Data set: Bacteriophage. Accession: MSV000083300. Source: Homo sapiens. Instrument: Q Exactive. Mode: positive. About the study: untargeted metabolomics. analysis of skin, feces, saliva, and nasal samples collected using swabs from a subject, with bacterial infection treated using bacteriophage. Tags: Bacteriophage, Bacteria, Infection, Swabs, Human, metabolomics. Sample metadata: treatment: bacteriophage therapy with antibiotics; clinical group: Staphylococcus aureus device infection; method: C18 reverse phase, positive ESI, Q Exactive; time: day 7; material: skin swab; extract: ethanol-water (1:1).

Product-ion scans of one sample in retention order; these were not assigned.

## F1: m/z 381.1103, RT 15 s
mass_to_charge = { 80.9483, 82.9451, 90.8741, 92.8582, 96.9221, 102.9934, 196.8683, 219.0475 };
I = { 100, 58, 17, 18, 28, 22, 23, 74 };

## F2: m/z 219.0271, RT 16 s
mass_to_charge = { 82.9452, 90.9768, 98.9754, 116.9859, 129.0033, 134.9967, 147.0141, 158.9968, 159.0137, 159.0506, 161.0301, 177.0070, 177.0611, 219.0272 };
I = { 100, 36, 57, 49, 32, 22, 64, 16, 16, 27, 14, 14, 15, 63 };

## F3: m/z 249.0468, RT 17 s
mass_to_charge = { 112.8959, 119.0191, 129.0034, 143.0191, 147.0140, 155.0191, 159.0141, 161.0297, 171.0141, 173.0298, 177.0247, 180.8940, 189.0247, 249.0459 };
I = { 44, 11, 57, 42, 100, 35, 28, 27, 15, 40, 19, 19, 53, 54 };

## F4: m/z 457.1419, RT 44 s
mass_to_charge = { 50.9047, 125.0964, 199.0634, 217.0751, 231.0043, 234.2689, 257.2454, 279.0251, 279.1603, 297.0320, 315.0431 };
I = { 4, 5, 23, 20, 5, 4, 5, 6, 5, 100, 49 };

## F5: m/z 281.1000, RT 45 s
mass_to_charge = { 159.9714, 181.0500, 201.0970, 251.0918, 281.1026 };
I = { 7, 17, 12, 19, 100 };

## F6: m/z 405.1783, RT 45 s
mass_to_charge = { 97.0283, 164.9198, 199.0646, 217.0746, 227.0595, 235.0863, 245.0695, 263.0808, 304.0112, 341.1619, 345.1646, 359.1730, 372.2642, 375.4108 };
I = { 8, 9, 30, 64, 19, 7, 100, 19, 7, 9, 8, 9, 8, 8 };

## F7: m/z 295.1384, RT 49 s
mass_to_charge = { 107.9904, 192.1000, 215.0584, 235.1058, 270.2408, 295.1395 };
I = { 3, 15, 8, 100, 4, 93 };

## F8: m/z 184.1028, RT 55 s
mass_to_charge = { 52.9919, 55.0582, 59.8908, 66.9364, 81.0340, 98.0603, 124.0479, 138.0546, 138.0915, 156.1023, 161.0130, 179.0226, 184.1030 };
I = { 4, 5, 5, 6, 6, 9, 8, 8, 16, 6, 10, 8, 100 };

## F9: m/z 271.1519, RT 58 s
mass_to_charge = { 54.9998, 88.0472, 156.0118, 171.8130, 243.0544, 271.1519 };
I = { 6, 7, 8, 7, 10, 100 };

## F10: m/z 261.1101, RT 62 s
mass_to_charge = { 60.0520, 75.0169, 77.0580, 86.0966, 108.8571, 114.9397, 170.0289, 203.9434, 215.0599, 233.0714, 261.1091 };
I = { 11, 9, 9, 21, 12, 11, 11, 12, 30, 11, 100 };

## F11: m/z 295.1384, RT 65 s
mass_to_charge = { 86.0965, 166.0869, 192.0993, 235.1057, 267.1957, 271.1049, 295.1411 };
I = { 2, 3, 16, 100, 2, 2, 65 };

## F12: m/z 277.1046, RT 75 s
mass_to_charge = { 56.4060, 77.6057, 125.6650, 149.0232, 214.6286, 221.0799, 236.1268 };
I = { 38, 42, 44, 100, 53, 64, 51 };

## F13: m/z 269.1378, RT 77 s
mass_to_charge = { 104.1240, 182.0579, 190.9520, 197.0467, 210.0529, 245.0837, 269.1360 };
I = { 6, 18, 9, 6, 28, 6, 100 };

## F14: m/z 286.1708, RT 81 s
mass_to_charge = { 66.0707, 104.1073, 132.0342, 268.1599, 286.1707 };
I = { 6, 9, 7, 14, 100 };

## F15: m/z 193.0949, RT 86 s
mass_to_charge = { 105.0698, 107.9028, 109.0653, 119.0856, 133.0648, 133.1019, 135.0808, 147.0802, 150.0894, 151.0762, 175.0753, 175.1122, 183.8240, 193.0975 };
I = { 10, 7, 6, 11, 10, 8, 14, 15, 7, 7, 12, 7, 7, 100 };

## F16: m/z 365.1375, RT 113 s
mass_to_charge = { 81.8919, 81.8969, 85.0398, 110.9140, 116.0444, 347.1680, 365.1364 };
I = { 6, 6, 7, 7, 7, 44, 100 };

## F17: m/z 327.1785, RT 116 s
mass_to_charge = { 70.0656, 89.0603, 131.9855, 206.8055, 302.0629, 309.1681, 327.1785 };
I = { 9, 7, 7, 6, 8, 16, 100 };

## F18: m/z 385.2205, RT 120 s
mass_to_charge = { 81.0653, 82.1181, 84.9599, 96.9742, 167.0702, 287.0984, 367.2114, 385.2239 };
I = { 5, 5, 5, 5, 18, 5, 8, 100 };

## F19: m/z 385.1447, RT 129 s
mass_to_charge = { 97.0570, 130.0129, 167.0705, 268.9980, 353.0911, 367.2096, 385.1443 };
I = { 3, 3, 11, 3, 4, 9, 100 };

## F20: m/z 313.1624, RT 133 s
mass_to_charge = { 70.0654, 98.0438, 123.0423, 133.9732, 151.0399, 192.0239, 209.8059, 233.8586, 295.1533, 313.1632 };
I = { 6, 3, 11, 3, 4, 3, 4, 4, 6, 100 };

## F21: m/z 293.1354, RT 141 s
mass_to_charge = { 58.0655, 70.0653, 102.0912, 119.0856, 123.0801, 123.1165, 125.0957, 135.0803, 193.1380, 202.1077, 229.0511, 235.0938, 275.1252, 293.1359 };
I = { 4, 6, 4, 4, 3, 6, 4, 3, 6, 5, 3, 9, 8, 100 };

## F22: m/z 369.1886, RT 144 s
mass_to_charge = { 70.0657, 229.0741, 351.1821, 351.2137, 369.1876 };
I = { 3, 2, 11, 12, 100 };

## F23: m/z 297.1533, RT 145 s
mass_to_charge = { 79.0544, 83.0218, 194.1154, 237.1214, 279.1227, 297.1529 };
I = { 3, 8, 60, 85, 2, 100 };

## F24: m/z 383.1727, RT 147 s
mass_to_charge = { 167.0686, 181.0826, 211.0648, 211.0945, 229.0750, 247.0856, 252.0918, 325.1614, 365.1961, 383.1684 };
I = { 3, 3, 5, 5, 100, 52, 5, 3, 10, 33 };

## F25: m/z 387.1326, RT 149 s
mass_to_charge = { 195.0334, 213.0435, 231.0544, 249.0648, 254.0704, 387.1332 };
I = { 2, 25, 100, 39, 3, 26 };

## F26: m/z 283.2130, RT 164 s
mass_to_charge = { 70.0656, 112.0871, 181.0496, 283.2134 };
I = { 100, 72, 7, 19 };

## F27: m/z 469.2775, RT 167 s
mass_to_charge = { 58.0114, 70.0655, 123.0446, 139.0391, 250.7742, 414.8742, 439.9618, 451.2651 };
I = { 26, 28, 35, 35, 34, 35, 34, 100 };

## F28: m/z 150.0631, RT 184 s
mass_to_charge = { 96.0523, 105.0334, 106.0367, 150.0629 };
I = { 2, 20, 68, 100 };

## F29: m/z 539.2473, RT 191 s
mass_to_charge = { 70.0658, 112.1072, 120.0130, 395.2038, 477.2457, 539.2433 };
I = { 5, 5, 5, 9, 28, 100 };

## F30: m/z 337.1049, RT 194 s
mass_to_charge = { 85.0649, 93.0701, 95.0491, 99.0441, 109.0649, 125.0962, 133.1016, 153.0909, 163.0749, 163.1128, 167.1073, 319.1534, 319.1873, 337.1047 };
I = { 3, 4, 3, 5, 4, 4, 4, 4, 4, 3, 4, 3, 3, 100 };

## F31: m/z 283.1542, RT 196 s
mass_to_charge = { 81.0701, 93.0701, 95.0857, 107.0494, 107.0857, 119.0858, 121.1012, 135.1170, 145.1013, 163.1119, 181.1224, 227.1282, 265.1418, 283.1520 };
I = { 11, 21, 31, 20, 20, 12, 19, 55, 30, 91, 18, 100, 11, 68 };

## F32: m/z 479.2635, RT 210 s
mass_to_charge = { 69.0341, 99.0441, 105.0703, 107.0856, 109.0648, 121.1013, 123.0803, 125.0960, 141.0913, 160.1061, 172.9138, 363.1795, 411.1498, 479.2591 };
I = { 8, 10, 9, 7, 11, 7, 11, 13, 8, 7, 7, 11, 8, 100 };

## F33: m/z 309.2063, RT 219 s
mass_to_charge = { 99.0443, 107.0493, 125.0964, 133.0648, 137.0598, 149.0964, 162.0678, 163.1118, 205.1221, 223.1330, 235.0760, 273.1833, 291.1952, 309.2023 };
I = { 31, 29, 21, 27, 35, 18, 31, 22, 24, 28, 19, 19, 69, 100 };

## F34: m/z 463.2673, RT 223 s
mass_to_charge = { 59.0497, 99.0441, 107.0856, 121.1013, 134.9446, 135.0811, 137.0605, 159.1178, 166.8462, 192.0809, 312.3438, 347.1840, 405.2210, 463.2720 };
I = { 6, 10, 10, 7, 5, 7, 5, 5, 5, 6, 6, 14, 6, 100 };

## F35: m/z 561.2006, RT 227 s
mass_to_charge = { 59.0499, 160.9913, 179.0014, 197.0123, 215.0229, 220.0286, 237.0444, 277.0763, 295.0857, 313.0964, 323.0806, 341.0914, 399.1126, 515.1950 };
I = { 2, 2, 9, 55, 22, 2, 5, 5, 49, 15, 100, 15, 3, 4 };

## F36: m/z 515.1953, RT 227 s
mass_to_charge = { 65.9256, 89.0597, 99.0441, 179.0018, 189.0435, 191.0594, 197.0123, 209.0703, 215.0233, 261.1093, 295.0859, 313.0971, 368.9914, 399.1129 };
I = { 2, 3, 4, 14, 7, 13, 74, 3, 28, 5, 100, 25, 4, 16 };

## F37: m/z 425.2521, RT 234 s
mass_to_charge = { 59.0496, 71.0495, 81.0701, 83.0492, 93.0701, 95.0857, 99.0439, 107.0859, 111.0803, 149.0966, 153.0912, 163.1120, 209.1150, 351.2172 };
I = { 78, 70, 85, 78, 88, 68, 100, 76, 66, 65, 60, 66, 77, 65 };

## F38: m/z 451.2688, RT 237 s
mass_to_charge = { 81.0702, 123.0415, 123.0807, 125.0963, 193.1201, 228.1312, 245.1389, 246.1421, 249.1461, 309.1686, 351.2146, 393.2232, 433.2588, 451.2735 };
I = { 9, 11, 10, 16, 10, 10, 9, 10, 11, 9, 16, 8, 8, 100 };

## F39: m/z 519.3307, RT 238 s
mass_to_charge = { 74.9586, 89.0599, 93.0699, 99.0441, 121.0651, 121.1012, 125.0599, 125.0965, 166.1933, 207.1381, 297.1048, 403.2073, 477.5285, 519.3278 };
I = { 7, 9, 10, 9, 11, 7, 7, 14, 7, 10, 8, 18, 7, 100 };

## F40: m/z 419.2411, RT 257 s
mass_to_charge = { 69.0705, 81.0700, 83.0490, 96.9500, 99.0806, 107.0859, 125.0962, 133.9131, 135.0807, 139.1118, 297.1638, 301.2896, 303.1578 };
I = { 34, 54, 30, 37, 46, 74, 87, 35, 64, 34, 48, 46, 100 };

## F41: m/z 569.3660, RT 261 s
mass_to_charge = { 69.0704, 81.0703, 83.0857, 97.1011, 99.0809, 125.0960, 151.9661, 227.1280, 234.1228, 360.9006, 374.3974, 381.1893, 509.6139, 569.3668 };
I = { 7, 10, 13, 10, 7, 19, 7, 10, 7, 7, 7, 10, 7, 100 };

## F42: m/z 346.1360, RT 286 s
mass_to_charge = { 56.9654, 91.0543, 136.9214, 154.9325, 172.9431, 190.9536, 195.9595, 208.9644, 213.9691, 243.1645, 254.2476, 261.1751, 323.1204, 341.1310 };
I = { 16, 4, 8, 23, 91, 100, 3, 4, 3, 2, 3, 2, 15, 64 };

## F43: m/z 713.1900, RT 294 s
mass_to_charge = { 105.0338, 149.0600, 179.0013, 197.0122, 215.0233, 267.0547, 285.0646, 371.0811, 389.0916, 399.0758, 400.0801, 417.0854 };
I = { 5, 28, 5, 26, 10, 15, 4, 17, 3, 100, 2, 12 };

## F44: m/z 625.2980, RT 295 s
mass_to_charge = { 91.0545, 93.0698, 97.1014, 131.0858, 152.1354, 213.0678, 221.1726, 225.8768, 269.1306, 282.0850, 282.2108, 315.7819, 325.1927, 373.2263 };
I = { 4, 3, 3, 100, 3, 47, 3, 3, 21, 3, 4, 4, 15, 6 };

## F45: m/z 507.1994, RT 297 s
mass_to_charge = { 71.0497, 107.0856, 123.1168, 125.0960, 127.1122, 149.0956, 155.1064, 221.1550, 400.0784, 507.1991 };
I = { 7, 13, 8, 8, 12, 14, 9, 9, 10, 100 };

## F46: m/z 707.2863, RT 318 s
mass_to_charge = { 89.0601, 90.9752, 105.0337, 115.9744, 132.0210, 163.0757, 169.8450, 197.0124, 365.1367, 401.1670, 419.1786, 507.0070, 707.2885 };
I = { 5, 5, 96, 6, 4, 33, 4, 13, 100, 12, 5, 5, 9 };

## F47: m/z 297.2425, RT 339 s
mass_to_charge = { 57.0705, 67.0547, 81.0702, 95.0857, 107.0857, 109.1014, 121.1014, 123.1169, 127.1119, 135.1169, 169.1226, 183.1383, 279.2323, 297.2406 };
I = { 35, 38, 56, 50, 10, 42, 11, 25, 18, 13, 100, 45, 35, 70 };

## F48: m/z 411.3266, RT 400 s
mass_to_charge = { 81.0702, 95.0857, 107.0856, 109.1013, 119.0857, 121.1012, 133.1013, 135.1171, 145.1014, 147.1170, 159.1172, 161.1328, 201.1638, 203.1801 };
I = { 71, 100, 59, 59, 54, 97, 64, 50, 37, 43, 58, 46, 83, 43 };

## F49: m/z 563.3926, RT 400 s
mass_to_charge = { 69.0704, 124.0494, 165.0888, 207.1005, 207.1359, 208.1075, 249.1469, 251.1254, 266.1486, 267.1573, 337.2360, 482.9655, 515.2387, 563.3908 };
I = { 2, 17, 25, 25, 100, 5, 19, 23, 6, 17, 6, 2, 2, 6 };

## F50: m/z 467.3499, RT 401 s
mass_to_charge = { 53.0428, 57.0705, 69.0704, 81.0701, 89.0599, 95.0854, 147.1160, 278.9916, 412.4221, 431.3511, 467.3534 };
I = { 4, 8, 8, 7, 11, 9, 8, 6, 9, 15, 100 };

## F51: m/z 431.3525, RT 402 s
mass_to_charge = { 71.0860, 81.0702, 83.0857, 95.0857, 97.1013, 107.0855, 109.1012, 121.1014, 135.1171, 147.1172, 163.1484, 329.3207, 413.3418, 431.3577 };
I = { 37, 52, 42, 77, 45, 49, 59, 51, 50, 43, 38, 53, 58, 100 };

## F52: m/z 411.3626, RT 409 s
mass_to_charge = { 69.0704, 81.0702, 95.0857, 107.0858, 109.1015, 121.1017, 123.1171, 137.1327, 147.1169, 149.1323, 191.1796, 203.1802, 393.3561, 411.3686 };
I = { 27, 60, 100, 23, 55, 32, 42, 90, 25, 27, 31, 23, 30, 62 };

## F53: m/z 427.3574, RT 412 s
mass_to_charge = { 57.0704, 69.0703, 71.0859, 81.0701, 83.0859, 95.0857, 107.0858, 109.1014, 121.1012, 123.1168, 135.1170, 191.1072, 409.3462, 427.3627 };
I = { 17, 27, 20, 30, 21, 41, 25, 31, 19, 19, 19, 23, 33, 100 };

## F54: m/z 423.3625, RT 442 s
mass_to_charge = { 81.0699, 95.0859, 107.0855, 109.1013, 121.1014, 123.1172, 135.1170, 137.1321, 149.1327, 161.1327, 180.9898, 189.1639, 405.3505, 423.3674 };
I = { 9, 20, 10, 12, 13, 11, 10, 9, 10, 13, 10, 17, 12, 100 };

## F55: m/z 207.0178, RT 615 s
mass_to_charge = { 115.9642, 116.9720, 133.9748, 156.9909, 165.9912, 184.0018 };
I = { 100, 5, 42, 7, 8, 15 };
